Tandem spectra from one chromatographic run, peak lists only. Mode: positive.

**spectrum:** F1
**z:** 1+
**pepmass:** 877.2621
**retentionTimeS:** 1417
184.0802 | 847
577.7107 | 196
601.4062 | 332
694.7047 | 269
788.6705 | 219
817.8130 | 999
818.8263 | 673
820.4810 | 233
821.4317 | 203
842.1279 | 314
847.8297 | 194
849.9692 | 273
858.7255 | 381
860.1351 | 256
END

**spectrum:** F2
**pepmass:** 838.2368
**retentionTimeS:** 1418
146.9816 | 140
654.6145 | 878
778.6060 | 999
END

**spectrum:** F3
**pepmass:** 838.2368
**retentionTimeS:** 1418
357.1491 | 78
358.1305 | 55
359.1038 | 50
778.7493 | 999
779.6994 | 291
END

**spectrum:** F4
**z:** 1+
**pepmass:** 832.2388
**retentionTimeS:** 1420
149.0446 | 332
221.0841 | 428
225.0426 | 181
239.0945 | 180
281.0505 | 385
285.0090 | 226
299.0612 | 391
341.0173 | 204
344.9760 | 91
355.0694 | 999
359.0277 | 222
400.9842 | 111
415.0360 | 236
429.0878 | 61
END

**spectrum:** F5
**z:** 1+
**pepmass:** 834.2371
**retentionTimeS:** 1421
149.0445 | 529
184.0731 | 398
221.0838 | 650
225.0428 | 285
239.0945 | 256
281.0510 | 475
285.0090 | 263
299.0612 | 499
341.0170 | 208
355.0693 | 999
356.0705 | 478
357.0672 | 708
359.0279 | 251
417.0340 | 195
END

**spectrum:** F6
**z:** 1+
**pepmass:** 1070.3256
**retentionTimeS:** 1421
266.9594 | 332
325.1463 | 233
341.0408 | 381
355.0963 | 832
356.0909 | 363
371.1464 | 999
372.0822 | 326
429.1490 | 656
430.1099 | 457
445.0745 | 583
446.0565 | 481
519.2081 | 252
520.1913 | 223
727.5518 | 205
END

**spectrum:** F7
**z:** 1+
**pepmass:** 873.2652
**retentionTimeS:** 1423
537.4820 | 71
617.5953 | 70
647.5153 | 122
689.6069 | 104
700.9813 | 104
782.9498 | 91
787.7807 | 85
812.9327 | 309
813.8276 | 999
814.7212 | 526
815.8016 | 144
836.9664 | 146
855.4734 | 425
856.7547 | 95
END

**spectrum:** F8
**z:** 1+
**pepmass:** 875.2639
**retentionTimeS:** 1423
184.0978 | 79
411.3325 | 51
542.4335 | 76
587.4485 | 46
601.2461 | 45
689.6295 | 54
795.9292 | 60
815.6734 | 999
816.6884 | 766
845.8754 | 72
857.0944 | 85
END

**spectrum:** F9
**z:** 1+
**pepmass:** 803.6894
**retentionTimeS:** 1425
184.1224 | 999
185.0385 | 168
784.7331 | 185
785.7289 | 78
END

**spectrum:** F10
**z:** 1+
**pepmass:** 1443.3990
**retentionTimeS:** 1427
341.0001 | 191
355.1307 | 206
356.2245 | 91
357.1573 | 111
429.1290 | 391
430.2187 | 146
445.0667 | 92
503.3965 | 102
504.1740 | 106
519.2106 | 128
1386.5312 | 131
1406.9703 | 73
1408.7595 | 403
1409.4381 | 999
END

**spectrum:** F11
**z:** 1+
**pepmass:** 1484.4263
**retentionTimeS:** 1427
725.6537 | 415
1206.2754 | 999
1423.4951 | 520
1467.2335 | 257
END

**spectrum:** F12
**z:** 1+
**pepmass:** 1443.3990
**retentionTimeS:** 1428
325.0476 | 62
341.0589 | 109
342.2495 | 69
355.0858 | 292
356.0712 | 80
371.1673 | 92
429.1266 | 265
430.2298 | 114
446.2169 | 84
503.1823 | 104
504.1960 | 70
824.9047 | 108
1407.2075 | 130
1408.2892 | 999
END

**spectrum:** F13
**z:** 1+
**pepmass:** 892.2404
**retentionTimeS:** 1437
149.0447 | 428
167.0552 | 94
221.0842 | 575
225.0427 | 364
239.0947 | 225
281.0506 | 399
285.0092 | 287
299.0614 | 422
341.0176 | 652
355.0696 | 999
359.0279 | 760
400.9841 | 131
415.0359 | 191
429.0881 | 326
END

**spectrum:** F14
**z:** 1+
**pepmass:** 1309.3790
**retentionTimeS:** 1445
281.1177 | 333
429.0338 | 326
431.1293 | 348
503.0298 | 286
504.2029 | 193
1062.2031 | 301
1222.3219 | 498
1223.3998 | 339
1245.2570 | 172
1250.1106 | 180
1259.9127 | 245
1261.0985 | 999
1275.3357 | 286
1292.1444 | 201
END

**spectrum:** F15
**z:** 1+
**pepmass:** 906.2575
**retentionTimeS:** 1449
149.0447 | 442
221.0842 | 632
225.0427 | 391
239.0945 | 258
281.0506 | 396
285.0090 | 275
299.0612 | 410
341.0174 | 634
344.9762 | 81
355.0695 | 999
359.0278 | 688
400.9843 | 159
415.0360 | 196
429.0881 | 328
END

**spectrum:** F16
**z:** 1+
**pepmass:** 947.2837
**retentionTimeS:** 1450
574.3171 | 359
591.5414 | 276
601.3430 | 374
646.5842 | 225
661.6725 | 311
694.4689 | 260
793.3421 | 231
835.7324 | 333
852.7749 | 325
862.4761 | 375
864.9626 | 796
912.2370 | 335
929.2482 | 999
930.0539 | 465
END

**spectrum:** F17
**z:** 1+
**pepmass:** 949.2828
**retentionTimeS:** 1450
453.4576 | 146
548.7588 | 72
570.0713 | 69
574.2236 | 88
763.7610 | 55
805.7722 | 60
863.8528 | 999
865.0477 | 298
872.8854 | 55
886.8390 | 59
888.0598 | 72
931.1171 | 87
931.8182 | 72
932.8563 | 111
END

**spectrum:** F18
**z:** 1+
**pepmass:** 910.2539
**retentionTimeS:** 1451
149.0446 | 826
221.0840 | 749
223.0806 | 416
225.0427 | 546
281.0503 | 400
299.0607 | 434
341.0170 | 388
343.0147 | 522
355.0695 | 585
356.0710 | 515
357.0669 | 999
359.0287 | 521
360.0275 | 396
361.0258 | 700
END

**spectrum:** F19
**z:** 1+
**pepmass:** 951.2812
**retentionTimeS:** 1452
431.2769 | 464
632.9259 | 348
674.8451 | 336
767.8436 | 297
835.3053 | 321
837.1749 | 419
837.8650 | 786
907.7004 | 362
910.7458 | 439
920.1068 | 344
924.6472 | 400
930.4011 | 532
934.0272 | 999
935.2355 | 528
END

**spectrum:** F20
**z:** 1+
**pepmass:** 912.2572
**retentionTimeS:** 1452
149.0448 | 999
221.0842 | 723
223.0807 | 869
283.0499 | 567
301.0578 | 560
341.0195 | 508
343.0147 | 990
345.0106 | 587
356.0696 | 729
357.0678 | 885
358.0687 | 559
361.0244 | 695
362.0234 | 637
363.0255 | 500
END

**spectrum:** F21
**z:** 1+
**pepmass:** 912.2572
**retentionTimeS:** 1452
343.0381 | 201
344.0352 | 150
355.0930 | 183
356.0895 | 282
357.0848 | 541
358.0743 | 339
359.0602 | 280
429.0937 | 189
430.0930 | 389
431.1158 | 999
432.0968 | 848
433.0710 | 763
434.0942 | 311
895.2264 | 127
END

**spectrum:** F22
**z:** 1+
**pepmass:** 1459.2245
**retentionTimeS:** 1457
915.6263 | 473
984.9447 | 258
1027.1215 | 280
1261.4603 | 510
1292.2452 | 300
1322.1427 | 452
1323.2283 | 558
1336.6578 | 272
1337.4781 | 467
1393.3722 | 281
1410.6799 | 609
1411.4347 | 996
1425.3894 | 531
1427.1185 | 999
END

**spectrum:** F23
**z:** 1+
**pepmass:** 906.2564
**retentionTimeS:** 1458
149.0448 | 426
184.0732 | 174
221.0843 | 612
225.0428 | 407
239.0947 | 282
281.0508 | 383
285.0092 | 261
299.0614 | 386
341.0176 | 595
355.0698 | 999
359.0282 | 659
400.9846 | 142
415.0360 | 170
429.0884 | 327
END

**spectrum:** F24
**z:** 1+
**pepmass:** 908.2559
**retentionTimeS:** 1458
149.0446 | 647
221.0840 | 840
225.0428 | 504
239.0942 | 320
281.0502 | 450
285.0097 | 347
299.0618 | 529
341.0164 | 620
355.0697 | 999
356.0711 | 390
357.0681 | 567
359.0280 | 756
360.0281 | 356
361.0260 | 365
END

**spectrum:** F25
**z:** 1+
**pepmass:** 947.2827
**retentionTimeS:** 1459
708.5406 | 151
709.5219 | 52
815.7183 | 999
837.8546 | 81
887.9067 | 77
911.7717 | 47
929.2002 | 120
930.1838 | 65
END

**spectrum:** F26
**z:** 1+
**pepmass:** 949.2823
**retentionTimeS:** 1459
349.4264 | 440
685.7271 | 439
696.6278 | 476
718.9518 | 447
759.6069 | 448
818.0573 | 662
839.0334 | 399
840.0161 | 999
871.9374 | 568
888.7835 | 414
912.9323 | 451
922.2659 | 441
923.0592 | 566
931.9265 | 502
END

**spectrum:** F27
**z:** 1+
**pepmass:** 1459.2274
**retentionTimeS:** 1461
1234.1531 | 254
1247.2036 | 113
1248.2688 | 322
1262.2787 | 106
1321.1584 | 125
1322.2017 | 661
1335.6385 | 394
1336.3177 | 999
1352.2261 | 250
1409.0793 | 107
1410.2084 | 633
1424.4208 | 175
1426.2064 | 213
1442.2894 | 104
END

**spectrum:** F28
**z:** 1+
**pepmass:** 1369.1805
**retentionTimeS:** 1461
1160.1392 | 45
1174.1047 | 55
1248.0680 | 255
1335.5228 | 185
1336.1260 | 999
1352.0056 | 106
END

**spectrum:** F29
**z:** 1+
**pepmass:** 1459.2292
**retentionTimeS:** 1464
661.6569 | 139
1087.2246 | 129
1148.1858 | 208
1235.6189 | 652
1236.3278 | 179
1323.1609 | 265
1324.3041 | 775
1336.8595 | 202
1338.2532 | 999
1339.3582 | 190
1340.2878 | 196
1412.2711 | 765
1426.3108 | 602
1442.7563 | 197
END

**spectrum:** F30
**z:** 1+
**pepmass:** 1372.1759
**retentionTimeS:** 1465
1250.4851 | 100
1251.3029 | 131
1337.9104 | 46
1339.1940 | 999
1355.2576 | 56
1372.1753 | 84
END

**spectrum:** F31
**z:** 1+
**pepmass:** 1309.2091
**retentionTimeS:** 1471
1101.1266 | 70
1115.1683 | 57
1188.3027 | 79
1189.1968 | 293
1277.1064 | 999
1293.2081 | 145
END

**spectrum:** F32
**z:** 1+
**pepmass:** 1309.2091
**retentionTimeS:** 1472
1100.1536 | 71
1114.3650 | 62
1187.0284 | 49
1188.2100 | 298
1276.1968 | 999
1292.3102 | 143
END

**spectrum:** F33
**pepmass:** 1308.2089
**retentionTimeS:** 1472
1099.1539 | 114
1113.3905 | 75
1187.1823 | 465
1274.6390 | 217
1275.3121 | 999
1290.6248 | 75
1291.3562 | 190
END

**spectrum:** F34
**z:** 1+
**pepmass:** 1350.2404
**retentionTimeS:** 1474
646.7202 | 782
848.0142 | 904
857.6941 | 565
943.1188 | 632
974.6345 | 505
989.6235 | 588
1072.1124 | 431
1132.9734 | 422
1233.1154 | 371
1293.3625 | 999
1295.2340 | 809
1307.4821 | 561
1314.9508 | 432
1333.0847 | 393
END

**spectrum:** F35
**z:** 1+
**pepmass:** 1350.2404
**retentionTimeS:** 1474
355.1906 | 445
838.0331 | 743
915.6563 | 340
1065.8542 | 380
1070.7540 | 402
1092.9259 | 391
1106.6993 | 350
1243.0104 | 973
1260.4287 | 353
1287.2218 | 412
1290.3511 | 564
1314.9824 | 511
1320.1208 | 767
1332.3906 | 999
END

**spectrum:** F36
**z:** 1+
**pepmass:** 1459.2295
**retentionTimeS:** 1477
1005.3119 | 247
1147.1416 | 327
1160.2083 | 216
1234.5331 | 286
1235.2032 | 263
1249.1802 | 552
1323.2487 | 441
1337.0497 | 326
1353.6790 | 206
1372.2644 | 582
1411.3492 | 369
1424.6823 | 227
1425.4464 | 999
1443.2938 | 347
END

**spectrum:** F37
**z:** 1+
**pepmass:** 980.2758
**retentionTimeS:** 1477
149.0448 | 833
167.0557 | 133
221.0841 | 870
225.0428 | 603
239.0944 | 412
281.0504 | 919
285.0088 | 363
299.0613 | 903
341.0174 | 775
344.9759 | 174
355.0694 | 999
359.0276 | 922
415.0357 | 470
429.0873 | 270
END

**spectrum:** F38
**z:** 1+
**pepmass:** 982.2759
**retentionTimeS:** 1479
281.1267 | 797
282.1292 | 296
283.0946 | 285
299.0785 | 239
341.0804 | 368
355.1378 | 529
356.1287 | 252
357.1122 | 273
429.1569 | 999
430.1380 | 599
431.1094 | 756
503.1722 | 696
504.1745 | 490
505.1246 | 756
END

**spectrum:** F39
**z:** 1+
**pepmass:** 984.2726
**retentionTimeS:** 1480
149.0446 | 999
221.0838 | 825
225.0426 | 580
239.0947 | 405
281.0501 | 559
283.0477 | 447
299.0611 | 576
301.0573 | 486
343.0149 | 434
355.0689 | 490
356.0699 | 419
357.0661 | 559
359.0288 | 464
361.0256 | 431
END

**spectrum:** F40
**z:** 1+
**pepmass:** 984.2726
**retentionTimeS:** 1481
281.0544 | 564
282.0539 | 350
283.0811 | 598
343.0270 | 307
355.1021 | 358
357.0931 | 446
429.1089 | 429
430.1040 | 526
431.1043 | 999
432.1082 | 336
504.1582 | 329
505.1523 | 803
506.1487 | 377
507.1324 | 417
END

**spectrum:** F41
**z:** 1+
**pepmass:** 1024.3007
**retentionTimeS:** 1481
311.3361 | 825
409.4545 | 498
511.3479 | 425
591.5427 | 573
623.3627 | 965
669.2084 | 389
790.3081 | 261
851.5647 | 999
867.6389 | 521
870.1451 | 427
910.1316 | 350
936.0527 | 399
967.4839 | 383
1007.3633 | 404
END

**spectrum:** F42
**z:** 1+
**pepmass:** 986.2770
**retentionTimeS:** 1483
281.0494 | 460
282.0416 | 368
283.0323 | 768
284.0520 | 401
357.0774 | 470
358.0761 | 332
430.0905 | 383
431.1050 | 999
432.1035 | 791
433.0861 | 810
505.1187 | 576
506.1155 | 647
507.1392 | 854
508.1271 | 340
END

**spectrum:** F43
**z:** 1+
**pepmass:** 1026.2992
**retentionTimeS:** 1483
281.0939 | 711
285.1008 | 503
355.1624 | 593
563.2448 | 444
603.9470 | 404
766.5394 | 445
910.1028 | 353
941.0752 | 435
966.9929 | 460
967.9511 | 649
990.7230 | 532
996.9600 | 404
1008.0379 | 999
1009.6813 | 365
END

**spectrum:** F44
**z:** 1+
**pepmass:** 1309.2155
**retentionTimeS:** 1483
1101.1472 | 238
1114.3093 | 64
1115.2269 | 118
1187.1256 | 60
1188.4939 | 372
1189.2839 | 747
1221.9877 | 80
1225.1510 | 73
1250.0679 | 133
1276.2788 | 269
1277.1235 | 999
1277.7318 | 95
1292.3583 | 214
1293.2799 | 728
END

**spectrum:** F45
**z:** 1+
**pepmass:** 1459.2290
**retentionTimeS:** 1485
1161.1364 | 349
1229.9280 | 407
1235.3938 | 410
1249.4755 | 586
1323.3530 | 391
1329.8043 | 414
1336.5116 | 832
1344.0197 | 370
1372.0024 | 538
1374.9431 | 395
1398.3871 | 413
1424.4944 | 682
1425.4701 | 507
1442.6104 | 999
END

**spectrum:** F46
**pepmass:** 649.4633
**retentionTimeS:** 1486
347.1473 | 45
348.2368 | 50
385.2419 | 59
386.2903 | 98
441.3558 | 472
442.3172 | 999
443.2827 | 282
592.4580 | 349
593.4424 | 175
END

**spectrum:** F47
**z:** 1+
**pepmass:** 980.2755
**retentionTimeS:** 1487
149.0447 | 932
221.0841 | 983
225.0427 | 716
239.0945 | 424
281.0504 | 954
285.0094 | 337
299.0613 | 965
341.0173 | 837
344.9765 | 199
355.0694 | 999
359.0280 | 940
400.9847 | 179
415.0359 | 579
429.0875 | 280
END

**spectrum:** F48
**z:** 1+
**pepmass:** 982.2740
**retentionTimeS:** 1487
281.0622 | 633
282.0699 | 348
283.0451 | 323
341.1370 | 462
355.0693 | 430
356.1614 | 210
357.0851 | 218
429.1342 | 999
430.0715 | 488
431.0942 | 707
503.0594 | 606
504.1347 | 469
505.1188 | 622
965.4637 | 197
END

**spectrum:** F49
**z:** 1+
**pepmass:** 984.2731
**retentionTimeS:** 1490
281.1287 | 281
282.0663 | 282
283.1200 | 444
342.9923 | 343
355.0526 | 291
357.0577 | 462
429.1671 | 444
430.1413 | 533
431.1664 | 999
432.0628 | 449
504.1047 | 333
505.1505 | 825
506.1490 | 318
967.1365 | 271
END

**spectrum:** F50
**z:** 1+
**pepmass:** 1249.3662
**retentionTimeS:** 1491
967.2069 | 42
978.3033 | 52
979.3089 | 85
1041.1843 | 86
1055.1776 | 60
1128.3182 | 67
1129.1715 | 303
1143.1132 | 50
1200.8168 | 539
1201.4282 | 999
1216.6533 | 205
1217.2937 | 492
1232.5841 | 41
1233.3085 | 147
END

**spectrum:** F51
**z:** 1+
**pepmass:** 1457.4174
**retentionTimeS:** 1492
429.0981 | 475
503.3385 | 141
1159.1472 | 135
1247.2445 | 551
1321.3669 | 186
1333.8739 | 118
1335.2888 | 999
1351.2373 | 321
1370.4188 | 289
1398.7427 | 122
1408.4860 | 148
1409.4022 | 582
1423.5742 | 660
1440.4698 | 206
END

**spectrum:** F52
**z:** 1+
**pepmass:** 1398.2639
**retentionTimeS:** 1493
1100.2083 | 129
1174.1837 | 57
1187.0607 | 129
1188.1669 | 268
1262.1019 | 197
1275.2034 | 260
1276.2108 | 999
1290.9932 | 83
1292.2145 | 379
1350.2533 | 221
1363.7136 | 63
1364.3639 | 110
1366.1597 | 63
1380.9619 | 72
END

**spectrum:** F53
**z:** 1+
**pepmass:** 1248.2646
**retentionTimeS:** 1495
966.2230 | 55
1039.2543 | 41
1040.1959 | 106
1054.2544 | 74
1128.0947 | 451
1142.3080 | 86
1200.4640 | 196
1215.0288 | 72
1216.2065 | 999
1231.2993 | 59
1232.2225 | 184
END

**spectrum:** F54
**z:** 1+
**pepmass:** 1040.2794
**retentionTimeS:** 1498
149.0448 | 656
221.0842 | 689
225.0428 | 492
239.0945 | 337
281.0507 | 673
285.0090 | 394
299.0612 | 702
341.0175 | 482
344.9764 | 184
355.0696 | 999
359.0281 | 604
400.9849 | 140
415.0362 | 294
429.0884 | 116
END

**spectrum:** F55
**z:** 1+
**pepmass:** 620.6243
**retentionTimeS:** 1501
250.2528 | 202
251.2561 | 180
252.2691 | 127
253.2718 | 123
264.2682 | 999
265.2715 | 975
266.2841 | 159
268.2633 | 41
282.2788 | 237
283.2822 | 219
354.3728 | 93
601.6104 | 58
602.6220 | 126
620.6315 | 55
END

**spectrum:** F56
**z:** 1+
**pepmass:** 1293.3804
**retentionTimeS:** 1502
355.1388 | 210
371.0317 | 146
429.1516 | 87
430.2010 | 187
431.2380 | 91
445.0961 | 83
447.2636 | 93
658.7381 | 999
1039.9215 | 110
1205.8325 | 151
1210.0006 | 95
1258.0227 | 90
1259.0355 | 84
1276.2611 | 161
END

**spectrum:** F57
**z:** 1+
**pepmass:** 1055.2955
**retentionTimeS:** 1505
149.0447 | 961
221.0841 | 984
225.0427 | 660
239.0944 | 419
281.0505 | 772
285.0091 | 436
299.0612 | 777
300.0618 | 263
341.0171 | 480
355.0695 | 999
356.0701 | 433
357.0672 | 390
359.0280 | 545
415.0365 | 280
END

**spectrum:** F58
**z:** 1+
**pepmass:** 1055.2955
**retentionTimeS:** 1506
149.0447 | 793
221.0841 | 922
225.0427 | 561
239.0946 | 354
281.0505 | 691
282.0508 | 258
285.0091 | 400
299.0612 | 720
300.0616 | 257
341.0174 | 461
355.0695 | 999
356.0702 | 496
359.0278 | 540
415.0360 | 271
END

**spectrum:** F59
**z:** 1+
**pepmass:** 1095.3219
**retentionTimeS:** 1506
648.7672 | 267
771.0300 | 221
786.7881 | 171
814.6259 | 156
896.0464 | 349
967.5447 | 235
1009.1429 | 235
1014.0590 | 179
1034.4214 | 258
1037.1586 | 358
1052.9249 | 214
1077.8864 | 999
1079.2551 | 681
1087.5388 | 361
END

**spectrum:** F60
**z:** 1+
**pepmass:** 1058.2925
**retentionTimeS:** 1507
149.0448 | 999
221.0842 | 882
222.0840 | 394
223.0805 | 373
225.0427 | 583
281.0506 | 678
283.0480 | 353
299.0609 | 644
300.0616 | 439
301.0585 | 404
341.0163 | 396
355.0699 | 686
356.0695 | 478
357.0677 | 762
END

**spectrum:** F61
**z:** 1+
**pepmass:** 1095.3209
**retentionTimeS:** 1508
579.5255 | 771
719.6830 | 508
725.6401 | 435
726.7509 | 656
785.4988 | 287
805.7013 | 568
813.7496 | 334
852.9991 | 334
865.5947 | 548
911.0882 | 696
924.8378 | 500
995.7794 | 313
1008.3120 | 400
1077.9420 | 999
END

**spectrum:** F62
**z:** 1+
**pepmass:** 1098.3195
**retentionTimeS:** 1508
304.3445 | 255
715.9442 | 378
812.5529 | 365
911.9344 | 566
917.7938 | 322
929.0515 | 548
1012.2874 | 422
1035.8706 | 268
1037.7177 | 556
1039.8020 | 591
1041.6251 | 341
1059.7793 | 307
1079.5729 | 999
1080.6881 | 227
END

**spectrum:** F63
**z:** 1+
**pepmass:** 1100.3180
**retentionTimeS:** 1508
265.1790 | 263
281.0989 | 486
341.1663 | 571
355.2590 | 764
401.1349 | 289
429.2101 | 401
751.8751 | 281
754.7029 | 246
1040.2002 | 283
1041.0328 | 311
1055.8444 | 400
1075.1246 | 523
1081.6536 | 749
1082.6013 | 999
END

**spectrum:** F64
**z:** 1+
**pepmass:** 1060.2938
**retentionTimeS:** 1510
281.0892 | 285
282.0828 | 256
283.0717 | 326
355.1218 | 488
356.1013 | 556
357.1016 | 999
358.1461 | 525
359.0962 | 416
431.1418 | 482
432.1359 | 354
433.1485 | 334
505.2142 | 331
506.2043 | 300
507.1731 | 294
END

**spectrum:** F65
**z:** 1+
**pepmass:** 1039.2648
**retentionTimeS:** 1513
95.0754 | 249
156.0601 | 221
183.8559 | 249
184.0737 | 999
242.9507 | 282
295.7912 | 285
314.9368 | 294
382.8050 | 242
439.8867 | 248
472.4541 | 221
495.8124 | 299
804.0958 | 258
875.4080 | 261
921.4124 | 281
END

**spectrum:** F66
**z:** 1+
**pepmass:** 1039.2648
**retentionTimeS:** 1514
909.0126 | 158
951.4009 | 194
954.7219 | 118
977.8572 | 159
978.9524 | 296
979.8696 | 279
981.0782 | 147
982.0336 | 118
985.8300 | 430
995.5715 | 124
1003.0798 | 303
1003.9653 | 248
1021.0448 | 999
1021.9664 | 649
END

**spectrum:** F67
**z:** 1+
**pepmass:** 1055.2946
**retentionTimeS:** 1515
149.0447 | 921
221.0841 | 999
222.0826 | 254
225.0429 | 612
239.0950 | 430
281.0507 | 734
285.0093 | 442
299.0612 | 832
341.0184 | 454
355.0693 | 963
356.0706 | 440
357.0663 | 387
359.0278 | 458
415.0383 | 249
END

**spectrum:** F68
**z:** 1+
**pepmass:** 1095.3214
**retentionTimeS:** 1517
887.2283 | 414
951.9178 | 300
982.7791 | 282
996.0205 | 292
1008.1683 | 433
1011.6611 | 324
1019.9948 | 434
1034.2130 | 379
1036.1482 | 903
1044.0964 | 451
1060.7539 | 583
1077.3611 | 382
1078.2366 | 874
1079.1754 | 999
END

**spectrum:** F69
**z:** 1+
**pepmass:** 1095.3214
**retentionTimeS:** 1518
785.6033 | 197
961.8776 | 199
981.3187 | 183
983.0490 | 242
1006.9520 | 203
1008.0198 | 227
1033.0123 | 208
1036.0859 | 300
1075.0958 | 221
1076.0017 | 926
1077.0352 | 720
1077.9156 | 999
1079.0693 | 247
1087.4890 | 201
END

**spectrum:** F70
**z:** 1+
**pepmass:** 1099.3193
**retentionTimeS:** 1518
609.1005 | 201
809.7552 | 249
875.4305 | 175
984.0854 | 210
996.6762 | 183
998.5155 | 257
1011.1189 | 367
1039.5641 | 684
1040.7061 | 367
1064.2727 | 166
1076.0458 | 182
1077.0538 | 242
1080.8876 | 748
1081.9270 | 999
END

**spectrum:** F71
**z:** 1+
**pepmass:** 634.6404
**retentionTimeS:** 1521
252.2687 | 107
253.2721 | 124
264.2685 | 792
265.2718 | 999
266.2827 | 350
282.2790 | 196
283.2825 | 226
284.2902 | 63
368.3885 | 139
616.6379 | 252
634.6431 | 54
END

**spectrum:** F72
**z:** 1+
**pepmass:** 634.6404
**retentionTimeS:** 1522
265.3014 | 526
266.2923 | 204
282.3177 | 62
283.3185 | 76
369.4202 | 47
603.6859 | 128
604.6680 | 106
615.6900 | 891
616.6545 | 999
END

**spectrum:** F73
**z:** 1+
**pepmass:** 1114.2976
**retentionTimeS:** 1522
149.0447 | 931
221.0842 | 946
225.0427 | 835
239.0947 | 440
281.0506 | 904
285.0089 | 555
299.0614 | 830
341.0176 | 701
342.0182 | 300
355.0695 | 999
356.0707 | 427
359.0280 | 782
360.0282 | 317
415.0359 | 291
END

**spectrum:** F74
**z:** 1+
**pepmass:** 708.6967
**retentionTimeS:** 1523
411.4268 | 106
607.5159 | 71
620.6126 | 73
632.6783 | 663
648.5759 | 146
649.5083 | 69
650.6710 | 999
652.2976 | 89
662.5231 | 130
663.5103 | 894
673.0667 | 158
690.0330 | 180
690.6931 | 862
691.5619 | 338
END

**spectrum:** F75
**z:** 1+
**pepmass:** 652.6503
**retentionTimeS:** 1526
266.2845 | 81
268.2991 | 90
280.2994 | 135
282.3153 | 113
283.2620 | 54
284.2944 | 151
297.2785 | 327
298.3103 | 257
309.2786 | 74
311.2937 | 347
354.3727 | 124
368.3870 | 88
616.6373 | 84
634.6484 | 999
END

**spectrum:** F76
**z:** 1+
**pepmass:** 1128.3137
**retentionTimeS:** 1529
149.0447 | 727
221.0842 | 964
225.0426 | 650
239.0946 | 411
281.0506 | 708
285.0090 | 476
299.0612 | 755
341.0173 | 682
344.9760 | 181
355.0695 | 999
359.0279 | 723
400.9839 | 212
415.0360 | 302
429.0881 | 188
END

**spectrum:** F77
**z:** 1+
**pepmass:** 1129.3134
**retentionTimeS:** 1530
149.0446 | 910
221.0841 | 999
225.0427 | 823
239.0945 | 380
281.0502 | 673
285.0089 | 520
299.0611 | 735
341.0172 | 516
355.0694 | 890
356.0705 | 382
357.0670 | 262
359.0279 | 636
360.0280 | 266
415.0350 | 257
END

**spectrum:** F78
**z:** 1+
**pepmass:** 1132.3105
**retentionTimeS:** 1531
149.0447 | 868
221.0842 | 999
222.0844 | 361
225.0423 | 715
239.0949 | 349
281.0508 | 524
299.0619 | 500
341.0168 | 460
343.0142 | 368
355.0700 | 692
356.0703 | 400
357.0670 | 667
359.0290 | 524
361.0266 | 467
END

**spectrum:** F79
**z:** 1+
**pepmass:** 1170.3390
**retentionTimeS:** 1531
394.1842 | 403
429.0627 | 490
616.4073 | 118
680.0547 | 599
732.1000 | 427
786.8623 | 223
889.0760 | 404
908.7395 | 271
1086.1178 | 314
1112.0868 | 707
1118.9716 | 825
1123.8109 | 379
1135.4050 | 635
1154.0820 | 999
END

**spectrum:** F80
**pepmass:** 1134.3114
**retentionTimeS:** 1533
281.0744 | 205
283.0310 | 220
343.0689 | 249
355.1599 | 475
356.1401 | 432
357.1033 | 785
358.1329 | 381
359.1193 | 278
429.0902 | 316
430.1215 | 546
431.1153 | 999
432.1413 | 522
433.1438 | 394
505.1731 | 199
END

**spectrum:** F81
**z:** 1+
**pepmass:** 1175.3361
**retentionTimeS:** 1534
341.1891 | 714
355.2267 | 999
356.2547 | 693
415.1209 | 472
429.1600 | 893
477.7908 | 562
549.6446 | 644
1043.7927 | 520
1048.1342 | 808
1087.4735 | 750
1117.1985 | 539
1129.1862 | 808
1142.8430 | 804
1158.0232 | 494
END

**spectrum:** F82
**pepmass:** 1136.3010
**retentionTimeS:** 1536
285.1721 | 234
355.1902 | 345
356.1956 | 364
357.1886 | 883
358.1435 | 567
359.1085 | 511
429.1086 | 265
430.2827 | 362
431.1567 | 822
432.1561 | 716
433.1196 | 999
434.2137 | 508
506.2604 | 259
1119.3759 | 339
END

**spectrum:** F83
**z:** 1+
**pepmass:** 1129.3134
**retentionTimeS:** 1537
149.0446 | 789
221.0839 | 999
225.0424 | 682
239.0944 | 427
281.0504 | 579
282.0496 | 210
285.0091 | 426
299.0612 | 696
341.0174 | 661
342.0168 | 237
355.0696 | 939
356.0695 | 348
359.0276 | 647
360.0276 | 274
END

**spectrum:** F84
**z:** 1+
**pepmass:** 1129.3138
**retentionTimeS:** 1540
149.0446 | 879
221.0839 | 999
222.0845 | 367
225.0429 | 665
239.0948 | 428
281.0508 | 510
285.0092 | 341
299.0611 | 636
341.0159 | 332
342.0175 | 363
355.0692 | 771
356.0702 | 347
359.0278 | 585
360.0292 | 399
END

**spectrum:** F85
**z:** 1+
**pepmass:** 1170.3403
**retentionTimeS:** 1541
563.6788 | 520
978.1883 | 370
1038.1738 | 342
1112.0459 | 300
1113.2183 | 276
1120.3214 | 477
1121.1490 | 566
1123.9608 | 297
1127.8756 | 619
1128.8639 | 876
1135.4716 | 313
1144.5875 | 688
1145.3176 | 280
1154.0454 | 999
END

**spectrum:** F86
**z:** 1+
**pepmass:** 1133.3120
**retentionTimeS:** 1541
149.0449 | 989
221.0842 | 999
222.0837 | 547
223.0803 | 504
225.0432 | 594
281.0507 | 642
282.0510 | 403
285.0102 | 438
299.0602 | 618
355.0694 | 621
356.0713 | 528
357.0674 | 690
359.0297 | 471
361.0275 | 450
END

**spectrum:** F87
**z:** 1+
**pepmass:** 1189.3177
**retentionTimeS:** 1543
281.0388 | 590
282.1728 | 191
283.1166 | 156
340.9999 | 365
342.0442 | 198
355.0652 | 838
356.1197 | 257
357.1473 | 192
429.1000 | 999
430.1086 | 466
431.1394 | 480
503.1252 | 333
504.1796 | 321
505.1895 | 258
END

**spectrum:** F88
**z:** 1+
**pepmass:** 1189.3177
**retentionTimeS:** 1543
267.0333 | 149
281.1192 | 439
282.1507 | 122
299.0972 | 132
325.0183 | 104
341.0255 | 405
342.1025 | 152
355.0554 | 667
356.0879 | 329
429.1523 | 999
430.1400 | 447
503.1472 | 379
504.2390 | 250
1171.0280 | 172
END

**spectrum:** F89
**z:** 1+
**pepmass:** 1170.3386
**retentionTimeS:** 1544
753.7133 | 559
869.9811 | 304
885.5833 | 372
922.0670 | 248
984.1418 | 231
1068.0781 | 273
1082.3857 | 238
1109.9767 | 328
1110.9086 | 512
1119.2919 | 289
1152.2643 | 999
1153.1316 | 894
1154.2964 | 350
1161.6155 | 286
END

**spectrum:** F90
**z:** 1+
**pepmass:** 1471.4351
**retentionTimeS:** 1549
593.2277 | 55
905.4467 | 61
1101.1842 | 54
1201.4728 | 96
1356.0873 | 57
1384.2544 | 50
1386.9465 | 67
1421.7665 | 83
1423.1884 | 999
1434.3315 | 50
1440.4506 | 85
1454.1356 | 151
1455.1494 | 63
1471.4197 | 145
END

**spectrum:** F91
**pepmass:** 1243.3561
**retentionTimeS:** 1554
367.1926 | 785
481.3989 | 374
857.2336 | 406
882.7595 | 271
971.0025 | 282
1056.8585 | 556
1185.9513 | 312
1190.1135 | 151
1193.7322 | 286
1199.2257 | 244
1216.4387 | 347
1225.3623 | 999
1226.2518 | 785
1227.6510 | 151
END

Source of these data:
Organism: Homo sapiens
Acquired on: LTQ Velos ETD
Sample: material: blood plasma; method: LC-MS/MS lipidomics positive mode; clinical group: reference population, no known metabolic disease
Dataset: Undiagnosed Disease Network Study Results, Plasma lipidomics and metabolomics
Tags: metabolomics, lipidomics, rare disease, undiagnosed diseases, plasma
